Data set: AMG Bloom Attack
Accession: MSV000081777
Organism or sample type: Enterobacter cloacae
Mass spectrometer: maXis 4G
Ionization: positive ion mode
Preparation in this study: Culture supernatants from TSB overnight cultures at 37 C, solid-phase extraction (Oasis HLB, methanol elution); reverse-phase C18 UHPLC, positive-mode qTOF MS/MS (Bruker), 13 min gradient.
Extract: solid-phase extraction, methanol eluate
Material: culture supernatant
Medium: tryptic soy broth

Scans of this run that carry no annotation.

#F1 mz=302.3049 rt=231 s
    85.1038 ... 8
    86.1013 ... 6
    88.0753 ... 5
    90.9750 ... 6
    93.0682 ... 6
    106.0853 ... 4
    109.1089 ... 6
    149.0066 ... 5
    149.0946 ... 5
    154.0507 ... 7
    188.9720 ... 5
    196.0726 ... 5
    211.1462 ... 7
    233.1069 ... 4
    245.0799 ... 6
    258.2754 ... 5
    298.0961 ... 8
    302.3069 ... 100

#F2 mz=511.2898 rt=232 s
    156.0832 ... 23
    170.0985 ... 25
    184.9896 ... 12
    186.1250 ... 8
    188.0841 ... 8
    198.1341 ... 10
    205.1128 ... 10
    209.1008 ... 13
    212.1414 ... 16
    215.1408 ... 100
    216.1390 ... 21
    245.1112 ... 23
    297.1527 ... 8
    299.1620 ... 9
    319.1593 ... 8
    319.1934 ... 8
    465.2852 ... 12
    511.2946 ... 9

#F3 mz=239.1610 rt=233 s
    83.0521 ... 7
    87.0988 ... 4
    112.0876 ... 8
    126.0567 ... 6
    127.0633 ... 10
    136.0577 ... 6
    149.0765 ... 9
    162.0089 ... 7
    165.0292 ... 3
    169.0726 ... 6
    178.0814 ... 6
    178.1237 ... 6
    197.1355 ... 11
    203.9537 ... 8
    209.0619 ... 5
    228.9135 ... 5
    239.1601 ... 100

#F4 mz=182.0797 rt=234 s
    95.0680 ... 8
    97.0735 ... 8
    105.0307 ... 8
    115.0852 ... 7
    116.0693 ... 9
    123.0925 ... 8
    127.0402 ... 9
    127.1260 ... 14
    130.9962 ... 9
    138.0869 ... 11
    141.0772 ... 13
    148.0992 ... 8
    153.1319 ... 16
    155.1256 ... 9
    156.0636 ... 7
    164.0656 ... 27
    167.0394 ... 9
    182.0805 ... 100

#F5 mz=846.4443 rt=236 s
    119.0838 ... 13
    135.0797 ... 6
    415.2129 ... 20
    416.2137 ... 5
    437.1940 ... 100
    438.1964 ... 12

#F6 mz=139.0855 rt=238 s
    80.9402 ... 1
    85.0291 ... 2
    108.0710 ... 2
    109.0728 ... 11
    110.0818 ... 2
    110.9093 ... 2
    111.0564 ... 2
    121.0264 ... 1
    121.0761 ... 17
    122.0771 ... 1
    139.0862 ... 100

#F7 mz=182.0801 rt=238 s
    98.9867 ... 10
    107.0227 ... 11
    113.0406 ... 10
    138.0703 ... 12
    144.9328 ... 9
    149.1218 ... 10
    153.1149 ... 10
    153.1368 ... 15
    155.0485 ... 13
    155.1171 ... 15
    156.1231 ... 9
    159.9639 ... 12
    162.9392 ... 13
    164.0701 ... 17
    165.1023 ... 11
    169.0579 ... 10
    171.0312 ... 10
    182.0801 ... 100

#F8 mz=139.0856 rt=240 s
    85.9434 ... 3
    95.0611 ... 2
    96.0667 ... 5
    109.0768 ... 12
    110.0825 ... 5
    111.0861 ... 3
    112.0696 ... 2
    119.9477 ... 2
    121.0738 ... 37
    130.0452 ... 3
    139.0866 ... 100

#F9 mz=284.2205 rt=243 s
    79.0476 ... 8
    86.0948 ... 100
    93.0638 ... 17
    120.0814 ... 13
    121.1037 ... 10
    132.0998 ... 74
    133.1118 ... 6
    135.1135 ... 8
    145.0960 ... 10
    178.0573 ... 7
    184.0030 ... 7
    185.9904 ... 7
    194.1215 ... 10
    229.0391 ... 10
    237.1053 ... 6
    238.1994 ... 9
    241.1169 ... 7
    241.2645 ... 9

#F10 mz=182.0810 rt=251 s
    87.0527 ... 11
    100.9425 ... 11
    122.0373 ... 10
    122.0891 ... 15
    123.0840 ... 10
    132.9585 ... 7
    139.0244 ... 9
    140.0654 ... 5
    141.9563 ... 12
    152.0993 ... 18
    153.0532 ... 9
    154.1415 ... 16
    155.1123 ... 25
    164.0688 ... 19
    164.1236 ... 8
    168.0908 ... 14
    180.0996 ... 12
    182.0776 ... 100

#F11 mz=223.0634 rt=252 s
    86.0993 ... 32
    95.0542 ... 36
    97.9680 ... 21
    128.0622 ... 21
    137.0097 ... 27
    162.0065 ... 21
    167.0228 ... 21
    167.1075 ... 25
    182.9589 ... 21
    183.1137 ... 22
    187.0359 ... 26
    189.0925 ... 33
    195.0268 ... 32
    195.1485 ... 22
    198.9560 ... 43
    209.0170 ... 29
    214.1066 ... 25
    223.0618 ... 100

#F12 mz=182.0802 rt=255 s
    93.0383 ... 11
    120.9492 ... 11
    125.0758 ... 8
    131.0587 ... 11
    136.1024 ... 14
    140.0667 ... 21
    147.1169 ... 10
    149.0099 ... 9
    150.0807 ... 8
    153.1357 ... 11
    155.1211 ... 14
    156.0623 ... 11
    163.0624 ... 11
    163.1330 ... 11
    164.0712 ... 56
    171.0284 ... 13
    177.9615 ... 9
    182.0814 ... 100

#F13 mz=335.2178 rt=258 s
    84.9573 ... 12
    86.0912 ... 6
    111.1092 ... 8
    149.1382 ... 8
    166.0789 ... 7
    177.1161 ... 8
    243.1139 ... 7
    265.1333 ... 9
    272.8831 ... 6
    291.0985 ... 6
    293.0620 ... 7
    311.1844 ... 6
    314.0576 ... 8
    323.3282 ... 7
    331.1205 ... 9
    333.1456 ... 6
    333.2544 ... 9
    335.2205 ... 100

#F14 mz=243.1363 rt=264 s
    74.9336 ... 11
    85.0971 ... 13
    91.0492 ... 15
    105.0678 ... 13
    112.0741 ... 12
    112.9891 ... 12
    114.9564 ... 13
    115.0130 ... 18
    141.0396 ... 12
    147.0776 ... 13
    153.0591 ... 12
    154.0664 ... 24
    173.1340 ... 12
    181.0962 ... 11
    197.1300 ... 25
    201.2214 ... 12
    225.1559 ... 25
    243.1354 ... 100

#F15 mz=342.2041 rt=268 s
    86.0940 ... 7
    96.0179 ... 8
    107.0817 ... 7
    142.0594 ... 6
    153.9759 ... 7
    166.0797 ... 6
    169.1401 ... 6
    174.0531 ... 7
    176.1366 ... 9
    188.0662 ... 10
    198.1286 ... 6
    212.0287 ... 9
    239.1538 ... 10
    264.0547 ... 7
    264.1282 ... 6
    339.0463 ... 7
    340.2060 ... 6
    342.1990 ... 100

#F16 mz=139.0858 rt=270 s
    80.9336 ... 5
    82.0259 ... 5
    93.0179 ... 5
    94.0653 ... 4
    96.0660 ... 5
    109.0731 ... 15
    114.0389 ... 4
    121.0763 ... 34
    127.1187 ... 4
    136.0550 ... 10
    139.0849 ... 100

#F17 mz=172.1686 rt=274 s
    83.0483 ... 8
    88.9515 ... 9
    97.0615 ... 8
    97.1004 ... 7
    98.0944 ... 10
    118.9994 ... 8
    131.0016 ... 6
    131.9318 ... 6
    133.0193 ... 8
    133.9436 ... 6
    137.0550 ... 6
    137.0980 ... 6
    149.0322 ... 5
    149.9360 ... 6
    150.0120 ... 17
    172.1689 ... 100

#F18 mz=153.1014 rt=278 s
    84.0796 ... 6
    84.9591 ... 6
    106.0612 ... 5
    118.9466 ... 6
    119.0160 ... 7
    123.0900 ... 13
    134.0586 ... 7
    135.0908 ... 16
    153.1015 ... 100

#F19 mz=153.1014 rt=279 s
    110.0850 ... 6
    122.0824 ... 15
    123.0908 ... 8
    131.9714 ... 7
    135.0891 ... 23
    141.0267 ... 7
    149.0194 ... 7
    153.1024 ... 100

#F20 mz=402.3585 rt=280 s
    133.0570 ... 6
    185.0964 ... 6
    192.9989 ... 5
    227.0083 ... 6
    235.0624 ... 5
    239.1359 ... 7
    280.0010 ... 6
    283.2630 ... 83
    284.2649 ... 9
    304.0800 ... 6
    331.0609 ... 5
    341.1453 ... 6
    344.1743 ... 6
    359.1434 ... 6
    367.8647 ... 6
    375.2274 ... 5
    376.1874 ... 6
    402.3608 ... 100

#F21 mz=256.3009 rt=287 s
    85.1018 ... 8
    103.0735 ... 12
    118.9986 ... 16
    119.0588 ... 15
    136.9986 ... 8
    158.9897 ... 9
    166.0569 ... 12
    197.1350 ... 10
    217.0571 ... 14
    220.2198 ... 12
    227.0869 ... 10
    234.0463 ... 11
    234.1295 ... 10
    237.0723 ... 8
    243.1196 ... 10
    247.0920 ... 7
    248.0381 ... 16
    256.3004 ... 100

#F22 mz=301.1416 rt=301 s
    86.0956 ... 49
    120.0807 ... 100
    184.9884 ... 49
    188.0724 ... 53
    189.1527 ... 71
    227.0972 ... 49
    230.0065 ... 56
    237.0532 ... 56
    241.1441 ... 49
    258.9377 ... 76
    265.1379 ... 76
    266.0644 ... 71
    267.1078 ... 60
    272.0294 ... 53
    276.0238 ... 82
    277.1031 ... 51
    283.9383 ... 64
    290.0956 ... 78

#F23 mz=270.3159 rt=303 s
    74.9286 ... 4
    85.1021 ... 7
    124.0335 ... 6
    149.0108 ... 4
    163.0246 ... 6
    174.0984 ... 5
    190.9602 ... 3
    222.9979 ... 7
    231.0638 ... 10
    249.1642 ... 5
    252.7809 ... 3
    263.9026 ... 4
    265.1315 ... 5
    268.0921 ... 2
    270.3156 ... 100

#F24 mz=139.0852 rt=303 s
    96.0424 ... 8
    98.9930 ... 11
    104.0283 ... 7
    109.0805 ... 6
    121.0761 ... 23
    139.0853 ... 100

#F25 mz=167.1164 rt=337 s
    84.9579 ... 53
    120.0784 ... 19
    123.0799 ... 14
    125.9944 ... 15
    131.0463 ... 11
    132.0488 ... 19
    133.0693 ... 18
    137.1154 ... 15
    139.0727 ... 12
    139.1230 ... 15
    141.0981 ... 13
    162.0040 ... 5
    165.0083 ... 10
    167.1160 ... 100

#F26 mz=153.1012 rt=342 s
    109.0500 ... 10
    110.0616 ... 9
    135.0639 ... 7
    135.0944 ... 20
    147.0321 ... 4
    153.1013 ... 100

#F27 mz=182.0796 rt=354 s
    97.9309 ... 4
    115.0533 ... 4
    118.0617 ... 8
    120.0685 ... 7
    135.0923 ... 8
    138.0629 ... 6
    138.0832 ... 5
    140.0656 ... 7
    140.9418 ... 6
    140.9601 ... 8
    153.1390 ... 10
    155.1139 ... 13
    163.0821 ... 7
    164.0700 ... 16
    168.0188 ... 8
    175.9440 ... 7
    182.0811 ... 100

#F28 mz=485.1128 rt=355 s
    110.0728 ... 2
    223.0586 ... 3
    225.0645 ... 2
    227.0357 ... 2
    233.1315 ... 3
    245.0974 ... 2
    299.0815 ... 3
    300.0585 ... 4
    301.0582 ... 3
    307.0699 ... 3
    316.9033 ... 2
    319.0924 ... 2
    344.1461 ... 2
    363.1544 ... 2
    371.1054 ... 2
    378.1943 ... 3
    405.0339 ... 2
    485.1115 ... 100

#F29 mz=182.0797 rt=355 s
    108.0520 ... 6
    122.0926 ... 10
    131.0310 ... 5
    133.0770 ... 7
    135.0925 ... 6
    138.0444 ... 9
    138.0670 ... 6
    140.9495 ... 6
    147.0575 ... 6
    155.1193 ... 6
    158.9701 ... 9
    159.0309 ... 5
    161.0952 ... 10
    163.1209 ... 5
    164.0688 ... 18
    171.9806 ... 8
    182.0814 ... 100

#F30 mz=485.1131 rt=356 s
    127.0886 ... 8
    152.0714 ... 5
    152.9971 ... 7
    175.1174 ... 5
    194.1211 ... 6
    198.1311 ... 7
    204.9580 ... 5
    223.0636 ... 9
    225.0465 ... 6
    233.1319 ... 4
    251.0570 ... 5
    256.1499 ... 6
    277.9353 ... 5
    285.1469 ... 5
    303.1284 ... 6
    387.1422 ... 7
    467.2047 ... 5
    485.1130 ... 100

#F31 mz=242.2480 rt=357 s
    85.1012 ... 10
    86.0955 ... 11
    141.1043 ... 10
    145.1038 ... 14
    157.8890 ... 11
    183.1138 ... 7
    240.0717 ... 7
    242.2503 ... 100

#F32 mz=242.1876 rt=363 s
    84.0816 ... 8
    85.0400 ... 4
    86.0951 ... 7
    104.0656 ... 5
    112.0763 ... 5
    113.1082 ... 6
    114.0340 ... 4
    129.0881 ... 4
    129.1000 ... 5
    141.1058 ... 14
    181.0956 ... 4
    197.1317 ... 4
    197.1624 ... 6
    201.1278 ... 4
    225.1197 ... 5
    225.1601 ... 54
    226.1634 ... 9
    242.1868 ... 100

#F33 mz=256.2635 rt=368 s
    84.0729 ... 7
    97.0930 ... 9
    98.0982 ... 9
    110.0956 ... 8
    130.1226 ... 9
    139.1109 ... 14
    145.0177 ... 9
    145.9782 ... 9
    156.0841 ... 17
    166.9897 ... 7
    174.8944 ... 10
    186.0870 ... 9
    197.1210 ... 13
    238.0785 ... 10
    239.0481 ... 8
    245.1077 ... 8
    251.8984 ... 12
    256.2646 ... 100

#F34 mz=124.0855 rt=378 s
    80.0483 ... 15
    81.0694 ... 10
    84.9627 ... 8
    102.9334 ... 7
    106.0661 ... 15
    124.0844 ... 100

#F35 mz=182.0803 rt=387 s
    85.0749 ... 5
    86.0973 ... 6
    110.0674 ... 5
    127.1245 ... 13
    128.1252 ... 7
    138.0666 ... 7
    139.1232 ... 7
    139.9913 ... 5
    142.0526 ... 7
    156.0748 ... 7
    164.0607 ... 10
    182.0786 ... 100

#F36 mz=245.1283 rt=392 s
    113.0721 ... 10
    120.0821 ... 18
    124.0871 ... 19
    154.0719 ... 26
    179.9831 ... 8
    181.9767 ... 10
    194.1374 ... 12
    197.1039 ... 10
    203.1357 ... 23
    203.9726 ... 9
    206.9162 ... 11
    212.1439 ... 11
    217.1268 ... 12
    221.1449 ... 9
    226.1691 ... 21
    227.1930 ... 9
    237.0839 ... 7
    245.1296 ... 100

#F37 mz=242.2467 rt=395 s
    81.0682 ... 3
    97.1031 ... 3
    109.0751 ... 5
    110.0720 ... 4
    115.0623 ... 3
    118.0630 ... 3
    120.0810 ... 4
    121.1016 ... 4
    138.0632 ... 5
    151.1116 ... 5
    179.1524 ... 5
    181.0711 ... 5
    183.1791 ... 3
    200.1974 ... 3
    201.1337 ... 7
    220.9016 ... 6
    235.8996 ... 5
    242.2497 ... 100

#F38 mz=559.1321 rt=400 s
    223.0649 ... 3
    225.0455 ... 8
    226.0448 ... 4
    229.0474 ... 3
    268.0038 ... 2
    268.9809 ... 3
    269.9959 ... 2
    274.0717 ... 2
    287.0091 ... 3
    297.0798 ... 3
    299.0608 ... 3
    301.0582 ... 2
    356.0744 ... 2
    371.1104 ... 3
    372.0946 ... 3
    373.1004 ... 3
    515.0703 ... 2
    559.1320 ... 100

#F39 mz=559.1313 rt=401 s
    223.0614 ... 5
    224.0499 ... 4
    225.0383 ... 8
    225.0638 ... 5
    227.0372 ... 6
    255.0315 ... 3
    264.9948 ... 3
    265.0284 ... 4
    284.0319 ... 3
    292.1671 ... 7
    299.0583 ... 4
    301.0609 ... 6
    357.0658 ... 11
    373.1083 ... 6
    374.1123 ... 3
    375.0896 ... 4
    443.9108 ... 4
    559.1301 ... 100

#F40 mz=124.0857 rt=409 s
    81.0691 ... 8
    101.9442 ... 8
    105.0314 ... 9
    106.0714 ... 19
    115.9377 ... 4
    116.9716 ... 11
    124.0858 ... 100

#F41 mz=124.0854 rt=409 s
    79.0523 ... 28
    115.9640 ... 8
    124.0854 ... 100

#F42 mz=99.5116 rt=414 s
    88.0036 ... 37
    88.0259 ... 13
    97.0084 ... 100
    98.0076 ... 34

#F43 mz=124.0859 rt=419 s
    101.9508 ... 10
    124.0853 ... 100

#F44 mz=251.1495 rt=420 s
    83.0571 ... 40
    110.0718 ... 82
    111.0723 ... 36
    122.0906 ... 60
    141.0755 ... 68
    152.0819 ... 46
    154.0804 ... 44
    163.0837 ... 56
    166.0585 ... 42
    179.1324 ... 100
    195.1122 ... 46
    206.1666 ... 32
    223.1560 ... 92
    224.1544 ... 24
    229.0012 ... 64
    235.1133 ... 58
    249.1708 ... 44

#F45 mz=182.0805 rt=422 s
    114.9557 ... 12
    117.9341 ... 12
    130.0656 ... 8
    140.0747 ... 23
    140.9689 ... 9
    141.0588 ... 10
    149.1084 ... 14
    153.1381 ... 14
    155.1120 ... 17
    163.0858 ... 12
    164.0713 ... 39
    167.0538 ... 14
    182.0778 ... 100

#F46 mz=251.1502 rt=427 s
    115.0518 ... 12
    178.1305 ... 14
    207.0797 ... 10
    209.1083 ... 7
    211.1366 ... 9
    223.1585 ... 9
    223.8820 ... 10
    233.1385 ... 7
    235.1174 ... 10
    251.1514 ... 100

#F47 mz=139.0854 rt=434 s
    105.0467 ... 7
    115.0154 ... 8
    121.0782 ... 12
    122.0583 ... 10
    122.0769 ... 9
    139.0869 ... 100

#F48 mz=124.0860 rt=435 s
    80.0565 ... 4
    116.9699 ... 7
    124.0858 ... 100

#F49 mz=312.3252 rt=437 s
    88.0744 ... 11
    113.0888 ... 2
    126.0500 ... 2
    151.1486 ... 2
    153.1306 ... 2
    156.0672 ... 1
    203.0537 ... 2
    209.8769 ... 2
    239.1797 ... 1
    252.0568 ... 1
    255.8704 ... 2
    271.2800 ... 3
    281.0110 ... 2
    295.0325 ... 2
    306.1458 ... 2
    310.3122 ... 1
    312.3278 ... 100

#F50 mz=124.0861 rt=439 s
    80.0583 ... 15
    81.0555 ... 9
    115.9618 ... 9
    124.0861 ... 100

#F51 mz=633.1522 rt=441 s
    223.0641 ... 3
    224.0642 ... 5
    225.0422 ... 8
    227.0322 ... 8
    269.9919 ... 4
    283.0536 ... 3
    299.0622 ... 6
    300.0611 ... 3
    301.0657 ... 10
    341.0230 ... 3
    356.0706 ... 7
    357.0685 ... 5
    358.0622 ... 6
    371.1055 ... 9
    372.1026 ... 3
    373.0993 ... 11
    374.1054 ... 7
    633.1488 ... 100

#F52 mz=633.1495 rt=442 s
    101.0569 ... 10
    168.0582 ... 9
    169.0538 ... 8
    209.0333 ... 10
    223.0635 ... 10
    224.1151 ... 10
    225.0468 ... 15
    268.1303 ... 10
    283.0651 ... 10
    284.0205 ... 10
    288.0107 ... 8
    294.8795 ... 9
    355.0704 ... 19
    416.2295 ... 8
    462.1785 ... 10
    616.9201 ... 11
    630.3232 ... 8
    633.1555 ... 100

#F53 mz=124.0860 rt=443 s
    79.0501 ... 5
    107.0752 ... 4
    116.9662 ... 3
    124.0865 ... 100

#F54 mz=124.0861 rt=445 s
    107.0585 ... 9
    116.9738 ... 6
    124.0856 ... 100

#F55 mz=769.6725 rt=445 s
    164.9855 ... 13
    178.9988 ... 11
    194.9946 ... 28
    196.9732 ... 6
    197.0136 ... 25
    198.0136 ... 8
    198.9928 ... 18
    200.9898 ... 5
    210.9857 ... 6
    213.0074 ... 28
    214.0052 ... 7
    214.9855 ... 10
    229.0010 ... 33
    229.9997 ... 11
    230.9890 ... 6
    232.9962 ... 8
    247.0096 ... 12
    769.6728 ... 100

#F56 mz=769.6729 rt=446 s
    164.9829 ... 5
    179.0010 ... 11
    180.9804 ... 6
    182.9861 ... 5
    194.9949 ... 22
    196.0101 ... 7
    196.9759 ... 4
    197.0113 ... 28
    198.9930 ... 14
    210.9899 ... 14
    213.0057 ... 28
    214.9893 ... 17
    229.0004 ... 28
    230.0043 ... 4
    231.0201 ... 5
    232.9819 ... 7
    247.0126 ... 5
    769.6750 ... 100

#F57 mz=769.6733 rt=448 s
    164.9874 ... 5
    178.9999 ... 52
    180.0023 ... 14
    180.9755 ... 9
    194.9981 ... 31
    197.0123 ... 41
    198.9893 ... 25
    199.9927 ... 9
    210.9928 ... 18
    213.0057 ... 39
    214.0076 ... 6
    214.9854 ... 26
    219.0323 ... 6
    229.0015 ... 37
    230.0042 ... 6
    232.9958 ... 16
    247.0121 ... 14
    769.6725 ... 100

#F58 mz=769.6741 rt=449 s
    151.0248 ... 8
    164.9864 ... 16
    178.9998 ... 18
    180.9783 ... 10
    194.9957 ... 22
    196.9744 ... 8
    197.0121 ... 36
    198.9884 ... 20
    210.9924 ... 31
    213.0050 ... 43
    214.0102 ... 13
    214.9857 ... 19
    216.9993 ... 8
    229.0020 ... 30
    230.0003 ... 7
    232.9984 ... 13
    247.0140 ... 14
    769.6764 ... 100

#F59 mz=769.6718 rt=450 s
    178.9984 ... 10
    180.9767 ... 10
    195.0000 ... 32
    196.9791 ... 6
    197.0071 ... 25
    198.9935 ... 24
    199.9929 ... 9
    210.9921 ... 22
    211.9922 ... 5
    213.0066 ... 46
    214.9839 ... 13
    217.0072 ... 8
    228.9987 ... 29
    230.0058 ... 6
    230.9979 ... 8
    232.9933 ... 13
    247.0138 ... 7
    769.6745 ... 100

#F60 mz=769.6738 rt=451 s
    178.9996 ... 18
    180.9794 ... 13
    182.9974 ... 8
    194.9957 ... 24
    197.0099 ... 30
    198.9907 ... 20
    199.9868 ... 6
    210.9903 ... 14
    213.0052 ... 27
    214.0063 ... 4
    214.9849 ... 16
    228.9993 ... 24
    230.0024 ... 11
    232.9943 ... 5
    235.0271 ... 5
    247.0115 ... 10
    267.0930 ... 5
    769.6755 ... 100

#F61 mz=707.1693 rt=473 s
    149.0433 ... 5
    223.0624 ... 10
    225.0518 ... 6
    226.0472 ... 5
    283.0330 ... 6
    285.0099 ... 16
    286.0161 ... 5
    299.0586 ... 4
    300.0657 ... 5
    301.0805 ... 5
    371.1035 ... 9
    372.1039 ... 6
    373.0768 ... 5
    373.1128 ... 6
    375.0816 ... 7
    431.0876 ... 11
    447.1193 ... 4
    707.1707 ... 100

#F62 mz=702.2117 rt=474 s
    149.0415 ... 19
    207.0348 ... 17
    223.0629 ... 57
    225.0413 ... 66
    226.0431 ... 20
    281.0504 ... 17
    285.0109 ... 41
    297.0846 ... 24
    299.0594 ... 87
    355.0667 ... 43
    356.0712 ... 23
    357.0674 ... 20
    359.0265 ... 18
    371.1003 ... 100
    372.1032 ... 22
    373.0834 ... 17
    429.0797 ... 18
    445.1161 ... 18

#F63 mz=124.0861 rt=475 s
    101.9487 ... 6
    105.0649 ... 3
    124.0857 ... 100

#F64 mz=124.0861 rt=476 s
    96.0646 ... 5
    115.9616 ... 5
    124.0844 ... 100

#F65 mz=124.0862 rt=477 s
    78.0405 ... 3
    97.0803 ... 8
    106.0734 ... 5
    114.9699 ... 9
    124.0854 ... 100

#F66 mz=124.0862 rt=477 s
    107.0599 ... 6
    110.0474 ... 7
    124.0861 ... 100

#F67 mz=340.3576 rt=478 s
    86.1065 ... 1
    88.0755 ... 10
    111.1155 ... 1
    121.0995 ... 1
    125.0537 ... 1
    128.1083 ... 1
    137.0260 ... 1
    162.9061 ... 1
    163.1488 ... 1
    183.0343 ... 1
    187.1329 ... 1
    224.1484 ... 1
    250.0595 ... 1
    278.1435 ... 1
    301.0721 ... 1
    338.3441 ... 4
    340.3581 ... 100

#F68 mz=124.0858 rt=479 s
    84.0437 ... 7
    97.0830 ... 7
    107.0748 ... 6
    124.0847 ... 100

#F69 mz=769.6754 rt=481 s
    164.9835 ... 12
    179.0010 ... 24
    180.9800 ... 19
    182.9918 ... 7
    194.9949 ... 35
    196.9752 ... 14
    197.0109 ... 39
    198.0115 ... 7
    198.9897 ... 23
    210.9897 ... 8
    213.0065 ... 43
    214.0051 ... 8
    214.9847 ... 23
    229.0005 ... 32
    229.9986 ... 7
    232.9968 ... 6
    247.0113 ... 13
    769.6720 ... 100

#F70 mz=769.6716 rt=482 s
    164.9849 ... 9
    179.0009 ... 20
    180.9793 ... 13
    194.9958 ... 23
    195.9955 ... 5
    196.9775 ... 7
    197.0108 ... 23
    198.0127 ... 7
    198.9895 ... 13
    210.9923 ... 8
    213.0056 ... 28
    214.0058 ... 6
    214.9847 ... 19
    229.0009 ... 20
    229.9992 ... 5
    231.0176 ... 5
    247.0103 ... 8
    769.6733 ... 100

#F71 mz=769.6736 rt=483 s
    164.9872 ... 6
    179.0023 ... 16
    180.9805 ... 14
    181.9789 ... 5
    194.9967 ... 20
    196.0003 ... 5
    196.9751 ... 11
    197.0113 ... 27
    198.9925 ... 15
    210.9891 ... 9
    213.0056 ... 27
    214.9854 ... 21
    215.9870 ... 9
    229.0013 ... 24
    230.0016 ... 9
    232.9932 ... 5
    247.0096 ... 7
    769.6741 ... 100

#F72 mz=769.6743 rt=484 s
    164.9826 ... 4
    179.0002 ... 10
    180.9803 ... 10
    194.9954 ... 13
    195.9915 ... 3
    196.9777 ... 6
    197.0111 ... 21
    198.0137 ... 4
    198.9895 ... 13
    199.9898 ... 3
    210.9910 ... 8
    213.0065 ... 21
    214.0072 ... 5
    214.9861 ... 10
    229.0014 ... 17
    231.0099 ... 3
    247.0109 ... 8
    769.6747 ... 100

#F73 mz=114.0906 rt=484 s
    89.9983 ... 7
    92.9437 ... 7
    108.0064 ... 11
    114.0916 ... 100

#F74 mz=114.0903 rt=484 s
    90.9992 ... 6
    97.0611 ... 8
    98.0035 ... 11
    114.0902 ... 100
